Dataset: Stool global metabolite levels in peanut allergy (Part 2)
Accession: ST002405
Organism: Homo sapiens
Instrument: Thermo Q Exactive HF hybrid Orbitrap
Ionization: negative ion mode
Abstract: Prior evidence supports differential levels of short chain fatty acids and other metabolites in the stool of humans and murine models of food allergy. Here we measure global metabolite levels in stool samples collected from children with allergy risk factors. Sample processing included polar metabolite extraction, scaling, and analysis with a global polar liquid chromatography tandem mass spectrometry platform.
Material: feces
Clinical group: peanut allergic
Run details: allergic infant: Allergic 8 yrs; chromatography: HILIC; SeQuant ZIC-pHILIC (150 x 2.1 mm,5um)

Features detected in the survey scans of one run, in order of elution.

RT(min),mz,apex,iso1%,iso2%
8.11,117.0186,5.5e4,-,-
8.11,139.0063,4.5e4,-,-
8.11,356.1463,4.0e4,-,-
8.13,289.1659,6.1e4,-,-
8.13,190.0716,6.0e4,-,-
8.13,176.0017,5.2e4,-,-
8.13,165.0551,4.7e4,-,-
8.13,241.0828,4.3e4,-,-
8.13,183.0329,3.9e4,-,-
8.15,202.0177,2.4e5,4,-
8.15,293.1031,1.5e5,18,-
8.15,245.0664,1.2e5,-,-
8.15,270.1096,1.2e5,-,-
8.15,274.0932,1.0e5,-,-
8.15,128.0711,1.0e5,-,-
8.15,214.0718,9.1e4,-,-
8.15,135.0445,8.5e4,-,-
8.15,286.0930,7.9e4,-,-
8.15,103.0391,7.8e4,-,-
8.15,211.0721,6.6e4,-,-
8.15,190.0720,6.4e4,-,-
8.15,290.1246,6.1e4,-,-
8.15,100.0392,6.1e4,-,-
8.15,225.0766,5.0e4,-,-
8.15,144.0784,4.7e4,-,-
8.15,223.0609,4.5e4,-,-
8.15,133.0499,4.5e4,-,-
8.15,98.0239,4.2e4,-,-
8.15,214.0828,4.0e4,-,-
8.15,228.0874,3.8e4,-,-
8.15,200.0560,3.7e4,-,-
8.18,146.0452,2.5e5,-,-
8.18,229.1555,2.3e5,-,-
8.18,189.0399,2.2e5,-,-
8.18,212.0924,9.7e4,-,-
8.18,193.0170,8.0e4,-,-
8.18,95.9792,8.0e4,-,-
8.18,173.0563,7.9e4,-,-
8.18,146.0472,6.3e4,-,-
8.18,189.0333,5.1e4,-,-
8.18,247.0829,4.5e4,-,-
8.18,255.0986,4.0e4,-,-
8.21,173.0814,2.1e5,-,-
8.21,124.9906,1.4e5,-,-
8.21,197.0451,9.9e4,-,-
8.21,260.1139,7.8e4,-,-
8.21,218.0667,7.7e4,-,-
8.21,275.0773,6.8e4,-,-
8.21,145.0501,5.9e4,-,-
8.21,149.0426,4.9e4,-,-
8.21,93.0447,4.3e4,-,-
8.24,386.1457,5.9e4,-,-
8.24,242.1035,4.9e4,-,-
8.24,85.0284,3.9e4,-,-
8.26,115.0757,8.0e4,-,-
8.26,259.0721,4.8e4,-,-
8.28,114.5471,2.8e5,-,-
8.28,172.1086,1.6e5,-,-
8.28,260.0776,1.0e5,-,-
8.28,89.0387,6.3e4,-,-
8.28,200.0559,4.4e4,-,-
8.28,295.0937,4.3e4,-,-
8.28,129.0549,4.2e4,-,-
8.28,405.1189,4.1e4,-,-
8.28,243.0985,3.8e4,-,-
8.28,386.0938,3.8e4,-,-
8.30,148.0110,1.5e5,-,-
8.30,225.0642,1.5e5,-,-
8.30,231.1064,1.0e5,-,-
8.30,89.0083,6.2e4,-,-
8.30,314.1246,5.4e4,-,-
8.30,115.0393,5.3e4,-,-
8.30,220.0823,5.3e4,-,-
8.30,299.1249,4.6e4,-,-
8.30,238.1084,4.2e4,-,-
8.30,143.0343,4.1e4,-,-
8.33,175.0608,1.6e5,-,-
8.33,189.0765,1.5e5,-,-
8.33,203.0297,6.5e4,-,-
8.33,267.0987,5.2e4,-,-
8.33,92.0206,4.0e4,-,-
8.33,188.0565,3.9e4,-,-
8.35,217.1079,1.9e5,11,-
8.35,244.1188,8.4e4,-,-
8.35,131.0343,6.5e4,-,-
8.35,147.0658,5.9e4,-,-
8.35,330.1668,4.8e4,-,-
8.35,259.0729,4.6e4,-,-
8.38,259.1299,1.8e5,-,-
8.38,287.0772,1.2e5,20,-
8.38,205.0714,9.2e4,-,-
8.38,176.0560,6.7e4,-,-
8.38,188.0558,3.8e4,-,-
8.40,172.0070,2.6e5,-,-
8.40,201.1242,1.9e5,9,-
8.40,175.0244,9.8e4,-,-
8.40,293.1143,9.6e4,20,-
8.40,146.0818,5.9e4,-,-
8.40,246.0980,5.8e4,-,-
8.40,253.0716,5.8e4,-,-
8.40,90.0268,5.8e4,-,-
8.40,271.0936,5.4e4,-,-
8.40,76.9690,5.3e4,-,-
8.40,427.1369,5.2e4,-,-
8.40,115.0392,4.6e4,-,-
8.40,338.1457,3.7e4,-,-
8.42,228.0988,1.9e5,12,-
8.42,289.0930,1.1e5,14,-
8.42,174.0767,8.2e4,-,-
8.42,131.0344,6.3e4,-,-
8.42,113.0235,5.8e4,-,-
8.42,287.1250,5.5e4,-,-
8.42,275.1502,4.2e4,-,-
8.42,152.0348,4.1e4,-,-
8.42,122.0651,4.1e4,-,-
8.45,304.1038,2.6e5,-,-
8.45,241.1768,1.1e5,-,-
8.45,101.0236,8.2e4,-,-
8.45,117.0549,7.0e4,-,-
8.45,139.0507,6.0e4,-,-
8.47,120.5512,2.4e5,-,-
8.47,123.9014,3.8e4,-,-
8.50,181.0866,1.9e5,-,-
8.50,201.0513,9.9e4,-,-
8.50,103.0391,8.1e4,-,-
8.50,129.0550,4.0e4,-,-
8.52,145.0501,4.0e4,-,-
8.52,124.0397,3.8e4,-,-
8.54,157.0250,2.4e5,-,-
8.54,171.0658,2.1e5,-,-
8.54,115.0756,1.1e5,-,-
8.54,241.1739,7.3e4,-,-
8.54,235.0392,5.8e4,-,-
8.54,113.0237,4.7e4,-,-
8.54,171.0408,4.7e4,-,-
8.54,283.0780,4.6e4,-,-
8.54,127.0393,4.0e4,-,-
8.57,158.0453,1.2e5,-,-
8.57,290.0705,9.0e4,-,-
8.57,198.0891,7.3e4,-,-
8.57,323.0304,5.1e4,-,-
8.57,135.0445,4.8e4,-,-
8.57,277.1293,3.8e4,-,-
8.59,247.1185,2.2e5,14,-
8.59,272.0776,9.8e4,-,-
8.59,147.0293,9.2e4,-,-
8.59,91.0390,5.5e4,-,-
8.59,173.0450,4.5e4,-,-
8.59,195.0326,4.0e4,-,-
8.62,397.1866,1.1e5,26,-
8.62,188.0672,9.8e4,-,-
8.62,95.9793,6.7e4,-,-
8.62,145.0613,6.4e4,-,-
8.62,179.0205,5.3e4,-,-
8.62,185.0927,4.3e4,-,-
8.62,129.0188,4.1e4,-,-
8.64,214.0829,6.1e4,-,-
8.64,214.0214,6.1e4,-,-
8.64,123.9014,5.9e4,-,-
8.64,125.0965,4.6e4,-,-
8.64,129.0550,4.5e4,-,-
8.64,181.0356,4.3e4,-,-
8.64,173.0076,3.9e4,-,-
8.64,225.0071,3.8e4,-,-
8.67,180.0523,7.8e4,-,-
8.67,204.0508,5.5e4,-,-
8.67,173.0565,3.7e4,-,-
8.69,234.0883,1.8e5,10,10
8.69,187.0507,1.1e5,-,-
8.69,96.9688,6.9e4,-,-
8.69,93.0278,6.3e4,-,-
8.69,160.0973,6.3e4,-,-
8.69,333.0956,5.7e4,-,-
8.69,94.9629,4.6e4,-,-
8.72,221.0664,2.4e5,-,-
8.72,93.0336,2.4e5,-,-
8.72,204.0873,8.9e4,-,-
8.72,236.0597,8.9e4,-,-
8.72,135.0656,7.4e4,-,-
8.72,181.0362,7.4e4,-,-
8.72,124.0398,5.6e4,-,-
8.72,209.0789,5.0e4,-,-
8.72,173.0451,4.8e4,-,-
8.74,219.0980,1.0e5,-,-
8.74,116.9277,5.0e4,-,-
8.74,93.0606,4.2e4,-,-
8.74,92.0207,4.0e4,-,-
8.77,121.0287,1.1e5,-,-
8.77,116.0344,5.7e4,-,-
8.77,172.0612,5.7e4,-,-
8.77,89.0387,4.6e4,-,-
8.77,201.0764,4.6e4,-,-
8.77,210.0765,3.8e4,-,-
8.80,232.0825,2.4e5,-,-
8.80,219.0983,1.1e5,-,-
8.80,125.0349,1.0e5,-,-
8.80,101.0235,7.9e4,-,-
8.80,285.1090,6.2e4,-,-
8.80,274.0931,4.3e4,-,-
8.80,223.0972,4.1e4,-,-
8.80,158.0817,3.9e4,-,-
8.82,193.0714,2.6e5,8,-
8.82,363.1199,1.1e5,34,-
8.82,201.0876,9.9e4,-,-
8.82,281.1506,9.7e4,17,-
8.82,179.0345,8.1e4,-,-
8.82,199.0608,5.5e4,-,-
8.82,91.0389,4.9e4,-,-
8.82,103.9980,4.5e4,-,-
8.82,98.0237,4.0e4,-,-
8.85,90.9703,1.9e5,-,-
8.85,132.0659,1.9e5,-,-
8.85,182.0454,1.0e5,-,-
8.85,130.0599,4.4e4,-,-
8.87,115.0757,8.5e4,-,-
8.87,115.0393,4.0e4,-,-
8.89,197.0122,2.2e5,-,-
8.89,150.0554,8.8e4,14,-
8.91,274.1411,5.1e4,-,-
8.91,102.0551,4.3e4,-,-
8.93,231.0870,1.4e5,11,-
8.93,204.0297,4.6e4,-,-
8.93,238.0678,4.4e4,-,-
8.93,273.0589,3.9e4,-,-
8.93,117.0186,3.8e4,-,-
8.95,223.0820,1.2e5,-,-
8.95,293.1508,8.7e4,-,-
8.95,193.0972,3.9e4,-,-
9.00,116.0479,2.8e5,-,-
9.00,128.0345,8.4e4,-,-
9.00,187.0608,5.9e4,-,-
9.00,108.0494,4.8e4,-,-
9.00,254.0668,4.4e4,-,-
9.00,119.0341,3.8e4,-,-
9.03,125.0348,7.2e4,-,-
9.03,185.0449,3.8e4,-,-
9.05,175.0607,2.0e5,10,-
9.05,131.0706,1.3e5,-,-
9.05,123.9012,6.5e4,-,-
9.05,90.0266,5.9e4,-,-
9.05,117.0548,5.9e4,-,-
9.05,129.5525,4.5e4,-,-
9.05,238.0720,4.2e4,-,-
9.05,237.1241,4.1e4,-,-
9.05,74.9927,4.0e4,-,-
9.07,215.0922,2.4e5,-,-
9.07,248.0596,2.3e5,-,-
9.07,103.0391,8.0e4,-,-
9.07,259.1187,6.9e4,-,-
9.07,185.0122,6.8e4,-,-
9.07,202.0716,6.2e4,-,-
9.07,201.0876,5.3e4,-,-
9.07,107.0415,3.8e4,-,-
9.07,233.0777,3.8e4,-,-
9.10,222.0404,1.7e5,12,-
9.10,161.0450,1.1e5,-,-
9.10,95.9792,7.3e4,-,-
9.10,117.0676,7.3e4,-,-
9.10,102.0552,5.4e4,-,-
9.10,122.9668,4.7e4,-,-
9.10,116.0575,3.8e4,-,-
9.12,119.0341,1.4e5,-,-
9.12,242.0668,6.5e4,-,-
9.12,293.1145,5.7e4,-,-
9.12,117.0184,4.2e4,-,-
9.15,332.1349,7.3e4,-,-
9.15,187.0971,6.7e4,-,-
9.15,188.0560,4.2e4,-,-
9.15,329.2192,3.8e4,-,-
9.15,210.0697,3.8e4,-,-
9.17,297.1567,1.4e5,21,-
9.17,237.0877,8.5e4,-,-
9.17,219.0505,8.3e4,-,-
9.17,259.0723,8.2e4,-,-
9.17,143.0340,7.5e4,-,-
9.17,222.0979,7.3e4,-,-
9.17,117.0680,7.0e4,-,-
9.17,129.0550,6.7e4,-,-
9.17,240.0874,5.9e4,-,-
9.17,115.7744,5.2e4,-,-
9.17,116.3680,5.0e4,-,-
9.17,347.0982,4.7e4,-,-
9.17,131.0341,4.2e4,-,-
9.17,145.0612,4.2e4,-,-
9.17,258.1821,4.0e4,-,-
9.17,153.0274,4.0e4,-,-
9.19,203.0669,5.8e4,-,-
9.19,256.0825,5.3e4,-,-
9.19,415.1456,4.8e4,-,-
9.21,161.0449,1.0e5,-,-
9.21,216.1431,7.6e4,-,-
9.21,117.0549,7.5e4,-,-
9.21,89.0081,4.9e4,-,-
9.21,155.0015,4.8e4,-,-
9.21,94.9627,4.5e4,-,-
9.24,87.0076,7.6e4,-,-
9.24,96.9687,7.1e4,-,-
9.24,202.0175,6.0e4,-,-
9.24,165.0187,5.6e4,-,-
9.24,206.0665,4.9e4,-,-
9.24,122.9668,4.7e4,-,-
9.24,258.1092,4.6e4,-,-
9.24,321.0824,4.6e4,-,-
9.27,311.0983,9.8e4,-,-
9.27,128.0346,8.6e4,-,-
9.27,290.1243,7.0e4,-,-
9.27,149.0774,4.7e4,-,-
9.27,273.1089,4.5e4,-,-
9.27,162.0767,4.4e4,-,-
9.29,116.0487,1.9e5,-,-
9.29,155.0456,7.1e4,-,-
9.29,171.1385,6.9e4,-,-
9.29,103.9981,4.9e4,-,-
9.29,197.0450,4.5e4,-,-
9.29,228.0988,4.4e4,-,-
9.29,201.1244,4.0e4,-,-
9.32,116.0935,2.6e5,-,-
9.32,275.0772,2.0e5,13,-
9.32,159.1016,1.2e5,-,-
9.32,277.0862,1.1e5,24,-
9.32,199.0278,7.5e4,-,-
9.32,91.0390,6.1e4,-,-
9.32,117.0547,6.0e4,-,-
9.32,258.0980,5.2e4,-,-
9.32,146.0814,4.7e4,-,-
9.34,323.1613,1.4e5,19,-
9.34,184.0610,7.3e4,-,-
9.34,222.0765,6.9e4,-,-
9.34,103.0391,6.8e4,-,-
9.34,325.1767,6.0e4,-,-
9.34,117.0185,4.6e4,-,-
9.34,178.0432,4.4e4,-,-
9.34,269.1506,4.2e4,-,-
9.34,166.9569,4.1e4,-,-
9.37,122.0847,7.6e4,-,-
9.37,272.0774,6.9e4,-,-
9.37,213.0764,5.0e4,-,-
9.37,373.1865,4.3e4,-,-
9.39,115.0756,2.2e5,-,-
9.39,114.0329,2.2e5,-,-
9.39,120.0690,1.8e5,-,-
9.39,159.0294,1.6e5,-,-
9.39,216.0985,1.5e5,-,-
9.39,205.0536,1.2e5,-,-
9.39,148.0430,7.5e4,-,-
9.39,87.0078,6.9e4,-,-
9.39,94.9627,5.2e4,-,-
9.39,197.0562,4.7e4,-,-
9.42,121.0287,1.5e5,-,-
9.42,295.1033,7.7e4,-,-
9.42,129.0549,7.4e4,-,-
9.42,176.0560,7.0e4,-,-
9.42,174.9813,5.6e4,-,-
9.42,307.1037,5.0e4,-,-
9.42,301.1041,4.8e4,-,-
9.42,248.0773,4.1e4,-,-
9.42,116.9273,3.8e4,-,-
9.42,154.0479,3.7e4,-,-
9.45,114.0773,1.9e5,-,-
9.45,144.1024,1.3e5,-,-
9.45,314.0728,9.7e4,-,-
9.45,151.0394,6.1e4,-,-
9.45,185.0813,5.3e4,-,-
9.45,283.0780,5.1e4,-,-
9.45,103.9979,5.0e4,-,-
9.45,161.0699,4.5e4,-,-
9.45,285.1093,3.7e4,-,-
9.47,309.1455,1.3e5,-,-
9.47,114.0336,1.1e5,-,-
9.47,107.5391,9.4e4,-,-
9.47,203.0921,9.4e4,-,-
9.47,177.0764,8.7e4,-,-
9.47,263.0772,7.1e4,-,-
9.47,386.0940,6.8e4,-,-
9.47,186.0767,6.8e4,-,-
9.47,123.9013,6.6e4,-,-
9.47,125.0348,6.3e4,-,-
9.47,224.0924,5.8e4,-,-
9.47,94.9962,4.8e4,-,-
9.47,271.0934,4.6e4,-,-
9.50,114.0765,1.6e5,-,-
9.50,230.1030,1.5e5,-,-
9.50,160.0610,1.5e5,-,-
9.50,154.0140,1.4e5,-,-
9.50,281.0877,9.3e4,-,-
9.50,128.0710,8.0e4,-,-
9.50,244.0936,7.8e4,-,-
9.50,212.0559,6.9e4,-,-
9.50,154.0685,6.6e4,-,-
9.50,173.0451,6.0e4,-,-
9.50,256.2363,5.8e4,-,-
9.50,198.0768,5.2e4,-,-
9.50,261.1174,5.1e4,-,-
9.50,350.1452,4.9e4,-,-
9.50,363.1086,4.8e4,-,-
9.50,121.0810,4.6e4,-,-
9.50,316.1146,4.3e4,-,-
9.50,271.0825,4.3e4,-,-
9.50,330.1194,4.2e4,-,-
9.50,288.1090,4.1e4,-,-
